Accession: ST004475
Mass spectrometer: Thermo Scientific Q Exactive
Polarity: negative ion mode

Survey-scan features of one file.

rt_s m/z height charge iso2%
122 218.993 2.9e4 - -
122 223.020 7.1e4 - -
122 146.966 5.0e4 - -
123 159.905 8.2e4 - -
123 291.145 5.0e4 - -
124 119.017 1.1e5 - -
124 114.936 2.9e4 - -
124 130.061 2.8e4 - -
124 132.993 2.8e4 - -
124 209.949 1.6e5 1 15
124 143.021 1.2e5 - -
124 131.014 5.9e4 - -
124 150.887 5.4e4 - -
124 251.945 4.3e4 - -
124 227.023 3.4e4 - -
124 276.978 3.3e4 - -
124 225.062 2.9e4 - -
124 134.945 2.8e4 - -
124 200.805 2.8e4 - -
125 201.025 3.3e5 1 -
125 125.900 2.9e5 - -
125 125.899 2.0e5 - -
125 127.001 8.3e4 - -
125 234.976 6.1e4 - -
125 161.842 5.5e4 - -
125 218.006 4.4e4 - -
125 140.963 1.6e5 - -
125 127.897 1.0e5 - -
125 132.886 6.1e4 - -
125 238.913 3.0e4 - -
126 200.961 6.6e4 - -
126 156.998 3.1e4 - -
126 253.942 2.7e4 - -
127 259.816 4.4e4 - -
127 121.944 3.3e4 - -
127 194.956 4.6e4 - -
128 130.017 3.7e4 - -
128 199.964 3.1e4 - -
128 178.051 2.8e5 1 -
128 165.078 3.2e4 - -
